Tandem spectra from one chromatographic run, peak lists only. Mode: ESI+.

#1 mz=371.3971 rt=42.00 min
[109.0605, 3], [129.0846, 3], [135.0134, 2], [147.1873, 4], [175.1484, 4]
[189.1990, 6], [203.1556, 10], [217.2139, 3], [241.2714, 6], [259.2671, 22]
[300.3144, 5], [301.3488, 24], [302.0887, 5], [311.0946, 4], [315.2532, 12]
[325.1297, 2], [353.3597, 51], [355.0059, 100], [356.1810, 22]

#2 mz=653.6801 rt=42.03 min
[213.2119, 2], [227.1971, 10], [255.2476, 23], [256.2776, 3], [267.3324, 2]
[283.2384, 19], [284.3151, 6], [326.3466, 52], [327.3850, 100], [328.3803, 53]
[340.3898, 6], [341.4151, 4], [367.3477, 13], [369.2830, 2], [590.6190, 3]
[595.5500, 2], [597.5002, 8], [598.5009, 5], [607.4484, 7], [608.5583, 2]
[635.5214, 5], [636.5833, 7], [645.3189, 3]

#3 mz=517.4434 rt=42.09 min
[363.3356, 15], [405.3147, 100], [406.1120, 4], [445.4477, 4], [502.4502, 13]

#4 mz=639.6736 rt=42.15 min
[326.3563, 19], [327.3538, 9], [340.3860, 8], [353.3287, 26], [397.2000, 5]
[399.3164, 6], [430.5175, 5], [525.9767, 7], [527.2210, 9], [538.4762, 5]
[547.3914, 6], [551.4946, 6], [558.6223, 16], [563.6139, 7], [565.4398, 6]
[576.5065, 21], [579.4760, 7], [581.4614, 39], [582.4425, 13], [583.3888, 100]
[584.4107, 35], [594.5185, 11], [595.3843, 6], [603.4934, 5], [605.5759, 7]
[621.5464, 47], [622.5750, 44], [623.7269, 9]

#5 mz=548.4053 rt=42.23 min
[210.1868, 25], [211.1698, 7], [227.2346, 6], [228.2710, 2], [376.4154, 3]
[394.4292, 28], [503.3858, 7], [505.3883, 3], [530.4358, 100], [531.5097, 15]

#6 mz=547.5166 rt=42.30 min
[210.1935, 70], [227.2101, 19], [394.4638, 13], [512.5281, 2], [529.5687, 12]
[530.5204, 100]

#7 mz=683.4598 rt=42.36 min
[227.2546, 5], [264.2346, 16], [357.3593, 6], [370.4409, 89], [371.3191, 3]
[429.1787, 7], [475.5602, 4], [483.3772, 4], [491.7372, 5], [503.5565, 25]
[520.6651, 4], [521.6773, 11], [558.8281, 4], [559.5563, 6], [571.6462, 7]
[607.6277, 3], [620.7648, 11], [623.6071, 10], [625.1152, 7], [625.7427, 7]
[627.5364, 7], [637.6429, 8], [638.6232, 14], [647.7972, 7], [648.6766, 6]
[665.7261, 55], [666.4108, 100], [675.2891, 5]

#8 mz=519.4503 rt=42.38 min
[252.1992, 3], [363.3578, 3], [364.3636, 10], [365.3498, 12], [405.3587, 10]
[406.3822, 67], [407.3486, 100], [446.4375, 2], [447.4624, 5], [463.2853, 5]
[501.4926, 23], [504.4849, 19]

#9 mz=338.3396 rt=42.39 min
[135.1705, 4], [137.1758, 4], [142.1877, 2], [149.1715, 2], [198.2106, 7]
[268.2943, 12], [282.2913, 13], [303.3520, 48], [321.3657, 100]

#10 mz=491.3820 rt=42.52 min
[109.0505, 3], [123.0940, 6], [151.1914, 2], [165.1105, 2], [379.3651, 5]
[417.4416, 5], [431.4626, 11], [433.4212, 10], [434.3355, 4], [435.3804, 9]
[445.4104, 7], [446.3369, 5], [449.4706, 3], [455.3978, 5], [463.5219, 6]
[472.3672, 2], [473.4276, 100], [474.4963, 2]

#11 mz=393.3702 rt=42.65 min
[95.0849, 15], [97.1005, 13], [109.1007, 27], [111.1163, 14], [113.0592, 13]
[123.1163, 27], [125.1318, 9], [137.0958, 6], [137.1320, 24], [141.0905, 9]
[149.1320, 5], [151.1115, 5], [151.1475, 16], [155.1061, 15], [165.1268, 7]
[165.1631, 11], [179.1427, 5], [179.1787, 6], [183.1373, 25], [193.1947, 5]
[197.1529, 7], [207.1738, 6], [221.1892, 5], [225.1839, 7], [357.3512, 6]
[375.3607, 23], [376.2580, 12], [393.3685, 100]

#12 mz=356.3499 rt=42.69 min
[97.1006, 3], [100.1115, 5], [111.1157, 1], [184.2050, 2], [212.2376, 2]
[226.2164, 1], [240.2684, 1], [282.3150, 1], [285.2967, 3], [296.3300, 8]
[298.3452, 2], [300.3246, 5], [308.3297, 2], [310.3453, 1], [326.3407, 48]
[338.3756, 10], [339.3241, 5], [356.3539, 100]

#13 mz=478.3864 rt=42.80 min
[242.3039, 2], [432.3992, 7], [433.3098, 100], [460.4162, 12], [461.2809, 4]

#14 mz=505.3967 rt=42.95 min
[193.1111, 2], [209.0930, 3], [235.1997, 3], [251.2577, 4], [281.2955, 2]
[303.3493, 2], [335.3009, 3], [351.3562, 3], [361.3358, 3], [363.3756, 3]
[377.4368, 5], [379.2997, 3], [389.3506, 2], [392.3700, 2], [393.1799, 5]
[405.3761, 3], [407.2429, 4], [431.3353, 2], [445.3668, 6], [447.5156, 7]
[448.2534, 16], [449.2271, 66], [450.1031, 3], [459.4418, 6], [469.4013, 10]
[487.4003, 100], [488.2939, 7], [497.0050, 4]

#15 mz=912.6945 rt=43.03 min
[199.1686, 4], [227.1996, 100], [255.2309, 100], [283.2621, 3]

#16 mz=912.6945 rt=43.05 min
[227.1633, 74], [255.1902, 100], [271.1854, 3], [283.2150, 5], [299.1776, 3]
[359.1653, 3], [387.2936, 4], [650.5916, 3], [652.6094, 6], [894.8342, 2]
[895.7142, 8]

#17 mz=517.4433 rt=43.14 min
[363.3820, 15], [405.3931, 100], [445.4698, 4], [502.4932, 12]

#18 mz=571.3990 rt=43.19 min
[165.1586, 5], [253.0584, 8], [347.2236, 5], [387.3758, 5], [398.9619, 5]
[403.1504, 4], [430.4538, 7], [441.3425, 6], [445.5085, 6], [459.3788, 8]
[469.4634, 4], [484.5856, 4], [497.4125, 7], [507.2721, 5], [508.5776, 10]
[511.5115, 15], [513.2980, 12], [515.2690, 62], [525.5008, 7], [526.3838, 10]
[527.3800, 6], [528.3710, 14], [536.6397, 7], [552.4993, 23], [553.5155, 100]
[554.4825, 30], [562.7772, 27], [563.4667, 14]

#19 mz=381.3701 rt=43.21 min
[111.0961, 5], [121.1019, 3], [125.1490, 3], [151.1449, 3], [153.1972, 5]
[181.2178, 3], [199.2197, 5], [213.2472, 5], [227.2663, 6], [233.2008, 3]
[241.2391, 10], [255.2307, 10], [267.1172, 3], [269.2642, 14], [283.2301, 12]
[297.3043, 10], [307.2768, 3], [311.3314, 7], [321.3455, 3], [323.3097, 4]
[325.1709, 34], [326.2599, 4], [339.3894, 2], [345.2892, 16], [349.4079, 10]
[353.4147, 10], [363.3382, 100], [364.4431, 11]

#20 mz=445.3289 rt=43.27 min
[97.1003, 2], [132.1378, 100], [149.0228, 10], [149.0593, 5], [193.0851, 5]
[314.3407, 37], [333.1599, 2], [389.2212, 19], [427.3544, 4]

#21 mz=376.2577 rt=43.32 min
[99.1118, 12], [111.1446, 13], [157.0073, 14], [292.3386, 22], [293.3060, 41]
[294.3170, 17], [302.2990, 21], [341.2893, 11], [357.4239, 10], [358.3215, 100]
[359.2156, 64]

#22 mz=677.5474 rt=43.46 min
[124.9994, 3], [184.0728, 100], [185.0764, 29], [186.0771, 14]

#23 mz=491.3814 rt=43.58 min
[123.0421, 9], [137.1461, 2], [139.1385, 3], [151.1318, 4], [165.1984, 4]
[193.1502, 3], [219.2736, 2], [221.1562, 3], [309.1335, 2], [335.3341, 2]
[347.3600, 2], [365.4013, 2], [375.4397, 2], [377.4533, 2], [379.3535, 2]
[391.3155, 2], [417.4258, 6], [431.4542, 9], [433.4558, 10], [435.2509, 5]
[445.5303, 6], [446.3642, 5], [455.4550, 11], [461.5026, 2], [463.4387, 4]
[473.4168, 100], [474.3752, 5]

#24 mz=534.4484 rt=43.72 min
[123.1453, 3], [165.0674, 3], [179.2060, 3], [206.1874, 3], [237.2651, 3]
[295.3315, 3], [363.2369, 2], [395.3839, 2], [404.4299, 4], [421.4668, 3]
[447.0784, 9], [450.6596, 4], [453.3334, 3], [457.4076, 4], [471.3712, 6]
[474.4654, 13], [476.5809, 10], [478.1887, 8], [479.3251, 11], [489.4647, 7]
[490.4687, 3], [492.5705, 4], [498.6595, 16], [499.4279, 7], [506.5511, 4]
[516.5060, 100], [517.4133, 37], [525.3611, 4]

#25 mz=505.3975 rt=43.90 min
[123.0871, 2], [151.1855, 4], [193.1404, 3], [265.3172, 3], [268.8778, 3]
[321.3845, 4], [335.4133, 3], [363.4253, 4], [375.4597, 2], [377.4496, 5]
[379.4640, 3], [391.3553, 3], [407.2830, 14], [408.3831, 3], [421.3406, 2]
[431.4420, 2], [441.5068, 2], [445.5190, 5], [447.5152, 7], [449.3307, 21]
[459.5240, 7], [469.5188, 15], [487.4714, 100], [488.5442, 3]

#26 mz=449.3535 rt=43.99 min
[95.0929, 4], [99.1316, 10], [100.1167, 5], [109.0652, 7], [123.0855, 21]
[125.1528, 3], [137.1584, 6], [141.1719, 27], [142.1441, 25], [149.0493, 4]
[151.1345, 11], [177.1999, 4], [179.1174, 4], [193.1385, 5], [205.1988, 3]
[207.2507, 4], [289.2448, 9], [290.1677, 16], [291.1619, 20], [307.2502, 12]
[308.2353, 22], [309.2187, 31], [347.2712, 3], [389.4222, 4], [391.4617, 12]
[393.4425, 8], [413.4362, 13], [431.4285, 100]

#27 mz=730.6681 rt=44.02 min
[94.1226, 5], [124.9982, 7], [184.0728, 100], [185.0771, 13], [186.0767, 7]
[199.0382, 4], [202.9327, 4], [239.2951, 5], [270.7917, 5], [284.3284, 15]
[324.7355, 4], [340.8021, 4], [465.4066, 5], [517.4673, 5], [527.5168, 5]
[560.8761, 6], [577.6747, 5], [599.1381, 6], [616.9832, 6], [692.7955, 5]

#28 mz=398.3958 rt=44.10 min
[199.1110, 3], [299.1801, 17], [338.3953, 3], [342.3112, 11], [343.1313, 9]
[351.4122, 3], [352.4254, 9], [356.4053, 3], [363.3947, 2], [368.3851, 12]
[370.4166, 2], [380.4280, 100], [381.3440, 32]

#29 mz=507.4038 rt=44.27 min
[183.1783, 3], [409.3232, 2], [447.4120, 2], [448.3209, 3], [449.4449, 3]
[451.3062, 8], [461.5128, 5], [471.5539, 11], [489.4766, 100], [490.2857, 5]

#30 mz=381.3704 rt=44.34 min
[109.1315, 4], [113.1212, 3], [125.1650, 2], [137.1694, 4], [143.1836, 3]
[151.1543, 4], [153.1161, 4], [185.2383, 2], [213.2494, 7], [237.2197, 2]
[253.2293, 3], [255.2618, 6], [263.2266, 3], [267.1844, 12], [269.1729, 25]
[283.3294, 8], [297.3140, 13], [300.3410, 4], [307.3301, 5], [323.3945, 5]
[325.2567, 57], [326.2484, 5], [339.2611, 3], [349.3651, 9], [353.4061, 14]
[354.4037, 3], [363.3797, 100], [364.4407, 4]

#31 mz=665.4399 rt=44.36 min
[171.2062, 2], [274.8084, 3], [283.2620, 7], [284.3331, 8], [340.3991, 13]
[398.2168, 4], [399.3500, 4], [419.3182, 3], [477.6648, 3], [491.4268, 2]
[535.4354, 4], [541.4818, 4], [552.2993, 4], [553.4686, 3], [563.3766, 4]
[589.4795, 4], [591.4396, 4], [605.5142, 8], [607.2975, 22], [608.4390, 19]
[609.4185, 100], [610.4300, 3], [623.6112, 4], [627.7113, 3], [630.5749, 8]
[647.5626, 42], [648.5472, 7], [649.5256, 2]

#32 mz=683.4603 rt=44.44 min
[255.2212, 5], [283.1743, 7], [284.3488, 12], [285.3019, 6], [311.2659, 5]
[314.3221, 22], [321.2927, 5], [355.3266, 4], [370.3614, 100], [371.2178, 6]
[429.1199, 9], [477.4694, 6], [531.5895, 8], [553.2103, 6], [571.4732, 9]
[585.5046, 6], [589.5795, 6], [607.7894, 10], [609.5747, 6], [620.5168, 8]
[625.3400, 15], [627.4585, 11], [639.6429, 5], [647.5193, 7], [651.6936, 5]
[665.5530, 41], [666.5063, 35], [674.7219, 6]

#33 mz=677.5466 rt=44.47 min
[124.9993, 4], [184.0728, 100], [185.0764, 28], [186.0771, 14]

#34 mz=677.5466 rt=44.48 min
[184.0259, 100], [185.0584, 25], [186.0815, 13], [555.4291, 9], [556.4263, 2]
[621.4813, 13], [659.6188, 21]

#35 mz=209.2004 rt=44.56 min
[121.1513, 3], [139.0862, 10], [149.0256, 100], [151.1532, 9], [167.0371, 62]
[191.0739, 95]

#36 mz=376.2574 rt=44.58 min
[123.1533, 21], [137.1588, 26], [292.2915, 25], [293.2409, 47], [303.2938, 18]
[331.1717, 28], [341.1741, 32], [357.4162, 23], [359.3037, 100]

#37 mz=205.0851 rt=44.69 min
[121.0990, 9], [143.9413, 2], [149.0677, 100], [187.2100, 12], [196.8828, 4]

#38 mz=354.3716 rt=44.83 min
[268.2318, 5], [284.3003, 100], [285.1089, 7], [286.3022, 11], [298.2785, 9]
[299.1205, 4], [312.3253, 10], [318.2971, 6], [336.4009, 27], [337.2944, 8]

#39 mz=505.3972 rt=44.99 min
[123.0723, 5], [167.0992, 3], [179.1699, 5], [191.1777, 3], [220.1229, 2]
[223.0331, 3], [227.1531, 3], [238.2894, 3], [255.2630, 4], [261.1317, 5]
[267.2622, 3], [275.2886, 3], [281.2757, 4], [351.3974, 8], [365.8279, 3]
[379.3445, 3], [407.4281, 6], [408.2771, 4], [423.4985, 3], [447.6928, 9]
[448.4176, 6], [449.3379, 14], [461.5320, 4], [469.3158, 6], [486.4677, 2]
[487.4787, 100], [488.2712, 5], [497.5998, 2]

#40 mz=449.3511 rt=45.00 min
[85.0828, 46], [86.0540, 22], [95.1206, 4], [99.1023, 32], [100.0883, 20]
[109.1373, 8], [123.1522, 15], [137.1162, 3], [141.1669, 100], [142.1362, 86]
[143.1169, 23], [149.0663, 5], [150.0882, 3], [151.0833, 8], [179.2284, 4]
[205.2240, 4], [289.1561, 36], [290.2019, 76], [291.1369, 82], [307.2266, 13]
[308.1835, 41], [309.2027, 51], [389.4176, 3], [391.3741, 24], [393.2300, 5]
[413.4627, 9], [431.3804, 87], [432.2393, 5]

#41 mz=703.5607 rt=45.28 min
[184.0152, 100], [185.0242, 31], [186.0464, 11], [685.5706, 19]

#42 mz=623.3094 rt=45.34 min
[227.1859, 15], [228.1830, 6], [267.2438, 51], [310.3773, 3], [311.2810, 2]
[322.1025, 26], [371.2591, 3], [511.3360, 7], [560.5516, 3], [563.5823, 3]
[565.6232, 2], [567.3401, 90], [577.5680, 4], [578.6212, 4], [587.5331, 2]
[588.7372, 4], [604.6114, 10], [605.7407, 46], [606.3530, 100]

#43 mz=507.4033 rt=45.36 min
[151.1556, 2], [183.2379, 4], [385.3592, 3], [395.3902, 2], [405.3591, 2]
[447.4156, 3], [448.4773, 3], [451.3564, 9], [461.4695, 8], [471.5341, 11]
[489.4635, 100], [490.4230, 5]

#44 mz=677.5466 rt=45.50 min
[124.9993, 2], [184.0728, 100], [185.0764, 28], [186.0771, 13]

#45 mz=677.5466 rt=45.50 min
[184.0978, 100], [185.0372, 35], [186.0493, 18], [555.3961, 6], [621.3868, 5]
[659.5759, 17]

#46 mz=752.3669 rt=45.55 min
[184.0817, 100], [255.2201, 7], [284.3567, 19], [362.3666, 7], [364.2625, 9]
[375.2906, 9], [389.3198, 7], [390.3796, 10], [392.3810, 12], [423.2859, 7]
[476.4193, 7], [545.6661, 7], [647.4025, 8], [671.3533, 7], [689.4224, 15]
[692.6254, 10], [693.5793, 10], [694.8585, 23], [696.5636, 13], [697.5837, 7]
[707.5474, 15], [708.7363, 15], [716.6561, 8], [717.6519, 7], [734.6136, 58]
[735.6000, 28], [740.5756, 7], [741.4146, 7]

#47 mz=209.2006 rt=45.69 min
[139.0879, 9], [149.0142, 99], [153.1802, 3], [167.0341, 41], [189.9803, 4]
[191.0495, 100]

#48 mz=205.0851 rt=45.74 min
[135.1170, 54], [149.1317, 83], [205.0865, 100]

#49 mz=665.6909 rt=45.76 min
[146.9816, 9], [184.1462, 3], [197.8348, 3], [227.1995, 30], [255.2282, 5]
[297.1274, 3], [326.3408, 35], [340.3560, 100], [342.7155, 4], [411.8578, 3]
[465.4630, 4], [495.2666, 4], [497.2370, 11], [501.4633, 3], [535.2954, 20]
[541.4758, 51], [551.3322, 4], [553.2989, 15], [591.3576, 37], [609.3715, 8]
[613.2009, 4], [647.4194, 53]

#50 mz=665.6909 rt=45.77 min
[326.3409, 27], [340.3535, 99], [541.5868, 8], [553.4123, 3], [591.4318, 9]
[609.3246, 43], [630.6263, 3], [647.4794, 100]

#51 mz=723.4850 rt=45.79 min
[146.9813, 11], [184.0729, 12], [500.4811, 3], [518.4900, 2], [540.4731, 100]
[664.4647, 39]

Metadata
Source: Homo sapiens
Acquired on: LTQ Orbitrap Velos
This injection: extract: MPLEx chloroform phase (lipids); time: 48 h; method: lipidomics, positive mode, HSS T3 column, LTQ Orbitrap Velos; treatment: mock infection; material: primary human microvascular endothelial cells
Project: Primary human microvascular endothelial cells lipidome response to an icMERS (GNPS)
Tags: omics, lipidomics, MERS-CoV
